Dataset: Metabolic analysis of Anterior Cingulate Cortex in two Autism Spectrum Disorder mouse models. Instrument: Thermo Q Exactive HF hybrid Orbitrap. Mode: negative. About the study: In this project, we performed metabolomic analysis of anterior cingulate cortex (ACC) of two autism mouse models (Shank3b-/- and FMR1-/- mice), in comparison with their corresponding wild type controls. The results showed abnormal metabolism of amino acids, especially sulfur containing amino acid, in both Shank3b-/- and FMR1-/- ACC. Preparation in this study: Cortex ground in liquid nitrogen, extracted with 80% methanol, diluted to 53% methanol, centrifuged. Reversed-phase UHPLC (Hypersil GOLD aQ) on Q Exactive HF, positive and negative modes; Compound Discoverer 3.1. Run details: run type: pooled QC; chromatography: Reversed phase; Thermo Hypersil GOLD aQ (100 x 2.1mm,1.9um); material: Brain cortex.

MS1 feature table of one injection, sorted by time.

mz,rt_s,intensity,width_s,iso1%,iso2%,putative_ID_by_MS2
160.9360,536,7.4e6,2,-,-,
1240.1204,537,2.9e6,5,-,-,
1239.6191,538,4.0e6,5,24,-,
1239.3687,538,2.8e6,5,130,-,
130.9446,538,2.0e6,61,-,-,
160.9360,539,8.0e6,5,-,-,
149.0612,540,1.4e7,4,9,-,
115.9211,584,1.9e7,181,0,-,
165.0415,610,2.1e6,4,4,6,
130.9447,629,2.2e6,71,-,-,
130.9446,640,2.2e6,6,-,-,
130.9447,649,2.3e6,10,-,-,
143.1082,649,1.8e6,5,9,-,
242.1769,651,4.5e6,4,14,1,C13H24NO3-
134.8951,652,2.9e6,153,-,-,
200.8595,664,4.2e6,270,-,-,
130.9447,667,2.5e6,19,-,-,
130.9447,675,2.5e6,24,-,-,
134.8952,678,3.3e6,33,-,-,
143.1082,681,3.9e6,4,8,-,
315.1975,690,1.7e6,4,21,-,
351.2186,690,2.4e6,4,21,-,
333.2082,690,1.5e6,4,20,-,
353.2343,693,5.1e6,4,22,3,
239.0680,701,3.3e6,4,11,-,C10H11N2O5-
130.9447,702,2.4e6,7,-,-,
130.9447,704,2.5e6,4,-,-,
293.1767,715,6.8e6,3,17,2,C17H25O4-
236.1060,715,2.6e6,3,13,-,
115.9211,718,2.5e7,89,-,-,
130.9447,718,3.5e6,13,-,-,
204.9429,718,1.9e6,252,-,-,
374.2459,719,2.0e7,4,21,3,C21H32N3O3-
434.2673,719,3.2e6,4,24,4,
116.9289,723,1.4e7,322,-,-,
160.9361,723,9.8e6,184,-,-,
159.9396,723,2.5e6,535,-,-,
134.8952,724,3.3e6,57,-,-,
445.1874,725,8.6e7,5,27,5,
431.1722,725,2.7e6,5,26,6,
118.9247,726,1.6e6,101,-,-,
160.9360,726,9.6e6,6,-,-,
142.9254,726,3.8e6,223,-,-,
216.8544,727,6.0e6,110,-,-,
157.1239,730,3.3e7,4,9,-,
223.0289,733,1.9e7,4,-,-,
239.0602,733,1.0e7,4,-,-,
224.0279,733,2.5e6,4,8,6,
225.0259,733,1.9e6,4,-,-,
160.9361,738,8.9e6,20,-,-,
174.9516,740,1.6e6,96,-,-,
158.9396,742,4.9e6,13,-,-,
217.0354,742,3.5e6,18,-,-,
232.0474,742,1.8e6,14,-,-,
132.9239,742,2.6e6,9,-,-,
115.9211,743,3.3e7,44,12,3,
130.9446,743,3.8e6,47,-,-,
218.0317,745,7.4e6,32,-,-,
219.0281,745,6.1e6,16,-,-,
233.0437,745,1.5e6,14,-,-,
160.9361,755,8.3e6,7,-,-,
216.8544,755,5.4e6,98,-,-,
204.9428,760,1.7e6,110,-,-,
160.9361,760,8.5e6,9,-,-,
473.2187,761,5.0e7,5,29,6,
179.1083,765,2.8e6,8,11,-,
171.1396,767,9.8e6,4,10,-,
407.2815,767,2.6e6,4,25,5,
235.1709,769,4.8e6,5,15,1,
279.1973,771,1.0e7,3,18,2,C17H27O3-
257.1765,773,2.5e6,4,15,-,
313.2394,775,6.7e6,4,19,2,C18H33O4-
335.2236,776,1.4e6,4,24,-,
160.9361,778,7.8e6,12,-,-,
160.9361,781,7.0e6,2,-,-,
282.2082,782,2.6e6,15,-,-,
306.0460,782,1.9e6,113,-,-,
160.9361,783,7.3e6,12,-,-,
269.2130,783,4.4e6,4,17,2,C16H29O3-
315.2549,785,2.5e6,4,19,-,
313.0794,789,4.5e6,4,-,-,C11H21O6S2-
297.0480,789,1.8e6,4,-,-,
262.0388,793,3.9e6,175,-,-,
263.0351,793,2.7e6,175,-,-,
261.0423,793,2.2e6,179,-,-,
220.0274,793,1.8e6,201,-,-,
271.2286,795,2.3e6,4,16,-,
233.1553,796,3.8e6,5,15,-,
269.2129,796,1.7e6,4,18,-,
315.2549,796,3.7e6,3,19,2,
185.1552,798,5.3e6,3,11,-,
293.2131,798,1.4e6,4,19,-,
269.2129,802,2.5e6,4,17,-,C16H29O3-
317.2131,803,2.7e6,4,22,-,
295.2286,805,7.9e6,5,19,2,C18H31O3-
243.1971,809,1.6e6,4,14,-,
343.2287,810,2.7e6,11,23,3,
160.9360,810,6.9e6,81,-,-,
269.2129,811,2.7e6,4,17,-,C16H29O3-
250.1455,816,1.3e7,4,14,-,
249.1865,818,2.1e6,7,18,-,C16H25O2-
319.2285,819,3.5e7,4,23,3,
271.2285,820,1.8e6,4,17,-,
116.9290,821,9.4e6,68,-,-,
295.2286,821,7.5e6,5,19,2,
269.2128,821,4.6e6,4,18,-,C16H29O3-
294.2446,823,1.8e6,6,18,-,
199.1709,824,1.1e8,4,12,1,
265.1485,825,7.5e7,4,12,4,
297.1537,825,1.4e7,6,17,4,
365.0739,825,7.3e6,4,21,5,
243.1971,825,2.2e6,4,14,-,C14H27O3-
397.0791,825,1.5e6,5,28,8,
297.2442,826,1.4e7,6,19,2,
356.2814,826,4.1e6,6,21,3,
165.0413,826,3.8e6,5,3,7,
149.0100,826,2.7e6,5,-,-,
271.2285,828,2.5e6,5,16,-,C16H31O3-
269.2130,833,8.5e6,4,16,-,C16H29O3-
205.1604,834,7.7e6,5,13,-,
317.2130,835,2.4e6,5,23,-,
319.2287,836,3.9e6,5,21,-,
271.2285,839,5.4e6,4,17,-,C16H31O3-
249.1866,839,2.1e6,5,16,-,
500.2351,839,1.9e6,5,32,-,
225.1866,840,5.4e6,8,15,-,
299.2598,840,4.7e6,5,18,-,
309.1748,841,4.3e7,5,15,-,
409.1005,841,2.6e6,5,24,-,
323.1719,843,1.5e6,15,19,6,
311.1693,844,8.6e7,5,19,4,
297.2442,844,1.4e7,5,19,2,C18H33O3-
411.0950,844,8.7e6,5,27,5,
213.1866,845,1.2e7,4,13,-,
840.5786,846,2.2e6,57,-,-,
269.2129,847,1.4e7,5,16,1,C16H29O3-
275.2022,847,2.0e6,6,19,-,
353.2011,848,3.5e7,5,16,4,
275.1692,848,2.3e6,6,13,-,
453.1269,848,1.6e6,5,28,-,
295.2286,849,5.7e6,6,19,-,C18H31O3-
271.2285,852,8.0e6,5,18,-,C16H31O3-
385.3079,852,5.2e6,6,22,4,
666.0618,852,1.5e6,7,51,15,
397.2273,853,2.2e7,4,20,3,
223.0289,854,5.6e6,6,-,-,
251.2022,854,3.1e6,5,17,-,
239.0602,854,2.9e6,6,-,-,C8H15O6S-
441.2539,855,1.2e7,5,23,5,
299.2024,855,2.1e6,4,19,-,
485.2803,857,6.9e6,5,23,-,
529.3062,858,3.5e6,5,29,-,C24H49O10S-
239.2022,859,7.3e6,5,15,-,
573.3327,859,2.2e6,5,31,-,
411.3238,860,3.7e6,6,24,-,C23H43N2O4-
295.2284,861,1.3e7,5,20,2,C18H31O3-
219.1759,861,1.2e7,7,16,1,
325.1848,862,1.3e8,5,20,4,C18H29O3S-
425.1106,862,1.2e7,5,30,5,
531.2742,862,2.2e6,5,32,-,LPG 20:4; C26H45O9P [M-H]-
293.1798,863,5.0e7,4,14,4,C14H29O4S-
297.2441,863,8.0e6,5,21,-,
393.1053,863,3.4e6,4,22,-,
434.2379,864,1.8e6,5,37,10,
227.2020,865,2.1e8,5,15,1,
271.2284,865,1.6e7,5,17,2,
325.2176,865,6.1e6,4,22,-,
549.4023,865,4.2e6,5,38,9,
552.3319,865,2.9e6,6,27,-,
341.1797,865,2.1e6,5,19,-,C18H29O4S-
568.2689,865,7.2e7,5,31,7,
301.2179,865,2.3e7,5,22,2,FA 20:5; C20H30O2 [M-H]-
619.2903,865,2.1e7,5,31,8,
685.2094,865,2.5e6,5,46,13,
590.2515,865,1.6e6,5,27,-,
524.2790,866,7.6e7,5,29,5,
410.2379,866,2.9e7,5,26,4,
555.2739,866,9.6e6,5,31,6,
510.1631,866,2.6e6,5,34,8,
277.2179,867,2.7e7,5,19,2,
399.1704,867,7.7e6,14,28,10,
459.1919,867,3.5e6,14,30,10,
303.2336,867,2.1e6,5,21,-,
343.1410,867,1.9e6,39,26,-,
531.2742,868,4.4e6,5,27,-,
544.2692,868,2.3e6,5,25,-,
500.2794,869,3.4e7,6,27,5,
626.3480,869,1.2e7,6,37,8,
265.2178,870,1.6e6,5,17,-,
602.3479,872,1.6e7,6,32,7,
253.2177,874,3.4e8,5,17,1,
575.4181,874,9.1e6,5,43,11,
335.2208,874,1.6e6,6,-,-,
297.2441,875,2.0e7,6,21,2,
578.3484,875,2.7e6,5,31,9,
299.2598,875,1.8e6,5,-,-,
307.2285,876,6.6e6,5,19,-,
413.1862,876,3.9e6,21,30,10,
223.0288,877,3.4e6,5,-,-,
239.0603,877,1.7e6,5,-,-,
339.2005,878,1.4e8,5,21,4,
337.2060,878,2.5e7,4,17,-,
439.1262,878,6.4e6,5,32,-,
379.2156,878,2.8e6,19,-,-,
365.1996,878,2.4e6,20,-,-,
321.1930,878,3.0e7,38,17,-,
342.2659,878,1.8e6,4,-,-,
571.2900,879,1.7e7,5,31,6,LPI 16:0; C25H49O12P [M-H]-
554.3473,879,1.1e7,4,27,-,
433.2580,879,8.4e6,4,27,-,
693.4416,879,4.9e6,4,48,18,
822.5679,879,4.8e6,3,37,15,
432.2620,879,4.0e6,4,-,-,
327.2331,880,2.1e9,4,24,3,
649.4342,880,7.0e7,4,50,17,C37H61O9-
283.2437,880,2.1e7,4,23,2,
655.4750,880,1.9e7,3,53,15,
663.4498,880,6.9e6,4,46,14,
677.4571,880,6.2e6,3,43,-,
409.2364,880,5.4e6,4,28,-,
362.2382,880,3.3e6,5,29,-,
367.1981,880,2.7e6,40,26,-,
772.5305,880,2.7e6,15,-,-,C45H76NO7P [M-H]-
707.4574,880,1.5e6,5,51,-,
303.1409,880,9.9e6,2,-,-,
427.1589,880,6.6e6,4,33,-,
329.0348,880,1.9e6,2,-,-,
325.4461,880,1.8e6,3,-,-,
355.1951,880,1.7e6,5,-,-,C19H31O4S-
329.3137,880,1.7e6,3,-,-,
325.1714,880,1.6e6,2,-,-,
381.2142,881,1.2e8,40,23,6,C17H33O9-
631.4748,881,1.2e7,3,49,14,
653.4577,881,3.9e6,3,46,-,
100.9340,881,3.1e6,40,-,-,
465.1254,881,1.6e6,6,-,-,
271.2285,881,1.5e6,19,-,-,C16H31O3-
241.2178,881,3.6e7,3,15,-,
421.1185,881,3.7e6,11,29,-,
722.5147,881,2.1e6,15,-,-,C41H74NO7P [M-H]-
323.1889,881,1.9e6,35,-,-,
384.2134,881,1.8e6,19,-,-,
522.2214,881,1.7e6,5,-,-,
496.2689,881,1.5e6,4,-,-,
452.2794,882,3.1e7,5,25,4,LPE 16:0; C21H44NO7P [M-H]-
301.3932,882,2.9e6,6,-,-,
302.2942,882,2.1e6,4,-,-,
278.2494,882,1.8e6,7,-,-,
625.4340,883,1.0e8,4,45,14,
483.2737,883,4.5e6,5,21,-,
669.4420,883,3.6e6,5,43,-,
303.2330,883,4.0e9,5,21,2,
607.4746,883,3.6e7,4,42,11,
381.2324,883,2.2e7,4,19,-,
403.1592,883,2.0e7,4,30,-,
639.4500,883,1.2e7,6,45,14,
629.4572,883,1.0e7,4,45,-,
409.2581,883,7.1e6,6,23,-,
304.1373,883,5.4e6,4,16,-,
259.2433,883,5.3e6,5,20,-,
437.2504,883,4.9e6,4,21,-,
304.8387,883,4.5e6,4,-,-,
301.6392,883,4.3e6,4,-,-,
305.0913,883,3.9e6,6,-,-,
219.0277,883,3.6e6,6,-,-,
436.2542,883,3.5e6,3,-,-,
851.6466,883,2.3e6,5,63,26,
217.0351,883,2.1e6,9,-,-,
480.1938,883,1.9e6,6,-,-,
929.6239,883,1.5e6,5,73,-,
479.1956,883,1.5e6,6,-,-,
385.2366,884,6.5e6,6,23,-,
304.3375,884,5.6e6,3,-,-,
301.3894,884,3.7e6,5,-,-,
968.6360,884,1.8e6,4,84,38,
967.6362,884,1.6e6,5,-,-,
408.2614,884,3.8e6,6,-,-,
301.6484,884,1.7e6,5,-,-,
304.8300,884,1.5e6,5,-,-,
301.2185,885,1.8e6,7,-,-,
485.2838,885,3.9e7,5,30,5,
798.5678,885,1.5e7,3,44,15,
601.4340,885,4.7e6,5,55,17,
299.2594,885,3.2e6,5,18,-,
824.5832,885,1.7e6,3,-,-,
605.4563,885,1.6e6,3,-,-,
279.2334,886,6.8e8,5,20,2,
615.4494,886,3.9e6,4,44,-,
385.2578,886,2.0e6,3,-,-,
361.2368,886,1.6e6,3,-,-,
774.5681,887,1.1e7,3,45,12,
554.3471,888,1.2e8,5,29,5,
480.3110,888,8.8e6,5,27,-,C23H47NO7P-
305.2493,888,6.5e6,3,25,-,
409.2367,888,6.4e6,5,20,-,C19H38O7P-
570.3425,888,3.6e6,6,31,-,
540.3318,888,3.6e6,6,31,-,
1049.6819,888,1.9e6,4,64,16,
597.3061,888,8.1e6,5,30,6,LPI 18:1; C27H51O12P [M-H]-
425.2589,888,8.0e6,5,22,-,
388.2536,888,4.6e6,5,23,-,
866.5939,888,2.6e6,11,54,-,PC 38:5; C46H82NO8P [M+CH3COO]-
478.2950,889,2.1e7,5,24,-,
469.2852,890,3.6e6,5,22,-,
816.5783,890,2.3e6,12,55,-,PC 34:2; C42H80NO8P [M+CH3COO]-
329.2493,891,4.8e7,5,24,3,
267.2336,891,4.5e7,5,16,1,
522.2849,891,6.2e6,7,27,-,
509.2897,891,5.9e6,6,25,5,
513.3114,891,1.7e6,6,26,-,
528.3107,892,4.8e6,6,27,-,
335.2087,894,1.5e7,39,18,7,
435.2529,894,2.9e6,4,21,-,
506.3262,894,2.3e6,5,27,-,
572.3007,894,1.9e6,6,31,-,
393.2315,894,1.7e6,14,26,-,
596.3583,894,1.6e6,5,31,-,
580.3631,895,3.7e7,5,32,6,
436.2843,895,8.7e6,5,26,-,C21H43NO6P-
566.3475,895,1.6e6,5,27,-,LPC 18:1; C26H52NO7P [M+HCOO]-
321.2112,896,8.7e6,5,20,6,C16H33O4S-
255.3030,896,1.6e7,3,18,-,
776.5834,896,8.1e6,4,49,12,
543.4634,896,2.5e6,4,38,-,
360.2614,896,2.1e6,4,-,-,
305.2492,897,1.4e8,4,21,2,C20H33O2-
395.2298,897,2.3e7,36,25,-,C18H35O9-
473.2836,897,1.1e7,5,33,8,C28H42O4P-
361.2579,897,4.4e6,5,15,-,
591.4494,898,2.2e7,5,43,12,
317.2508,898,5.5e6,6,19,10,
803.6465,898,2.5e6,6,72,35,
577.4339,898,2.2e6,7,39,-,
431.1959,898,1.4e6,8,-,-,
255.2329,898,2.5e9,6,17,1,
511.4742,898,1.1e7,4,34,6,
337.2367,898,5.6e6,6,23,-,
389.2916,899,7.6e6,5,22,-,
533.4562,899,6.5e6,6,35,8,
253.8117,899,2.3e6,8,-,-,
256.6684,899,2.0e6,4,-,-,
355.1589,899,8.7e6,4,23,-,
585.5110,899,6.5e6,4,35,9,
389.2497,899,3.8e6,4,22,-,
388.2536,899,3.4e6,4,-,-,
299.2600,899,2.1e6,8,-,-,
429.1959,900,9.6e6,4,27,-,
455.1925,900,7.2e6,4,27,-,
443.2807,900,5.1e6,4,34,37,
442.2846,900,3.3e6,4,-,-,
134.8951,900,2.7e6,8,-,-,
232.0474,900,2.3e6,7,-,-,
454.1961,900,2.0e6,3,-,-,
667.5347,900,1.9e6,3,-,-,
435.1342,900,1.8e6,5,26,-,
531.2960,900,1.8e6,4,35,-,
824.6346,900,1.6e6,4,68,-,
306.0461,900,1.6e6,9,-,-,
309.2424,900,1.5e6,8,-,-,
530.2991,900,1.5e6,4,-,-,
218.0316,901,1.7e7,5,-,-,
219.0278,901,1.3e7,5,-,-,
116.9289,901,9.2e6,9,-,-,
217.0353,901,8.0e6,5,-,-,
262.0385,901,6.0e6,6,-,-,
220.0272,901,4.2e6,8,-,-,
263.0347,901,4.1e6,6,-,-,
261.0423,901,3.7e6,6,-,-,
153.0159,901,2.8e6,6,-,-,
216.0388,901,2.1e6,5,-,-,
233.0434,901,1.7e6,6,-,-,
142.9254,901,1.6e6,10,-,-,
244.9547,901,1.5e6,6,-,-,
280.2652,902,1.2e7,6,-,-,
160.9359,902,4.6e6,8,-,-,
462.3007,902,4.3e6,5,27,-,C23H46NO6P [M-H]-
221.0237,902,3.1e6,8,-,-,
152.0195,902,2.0e6,6,-,-,
216.8543,902,1.8e6,6,-,-,
355.2649,904,5.9e6,6,30,-,
415.2654,904,2.1e6,8,24,-,
381.1745,905,5.2e6,5,25,-,
489.2786,905,1.9e6,5,-,-,
414.2694,905,1.6e6,7,-,-,
282.1625,906,3.9e6,3,-,-,
279.5994,906,2.4e6,4,-,-,
282.9116,906,2.3e6,6,-,-,
585.4876,907,7.8e6,5,43,9,
617.4651,907,5.3e6,5,37,15,
343.2667,907,5.2e6,6,18,14,
675.4891,907,1.5e6,5,47,-,
281.2485,907,3.0e9,5,19,2,
563.5055,907,2.0e7,4,45,11,
363.2525,907,5.9e6,6,-,-,
829.6626,907,3.8e6,5,64,36,
282.6819,907,2.1e6,5,-,-,
282.9041,907,2.1e6,3,-,-,
907.6388,907,2.0e6,5,55,35,
279.8259,907,2.0e6,6,-,-,
279.6076,907,1.9e6,3,-,-,
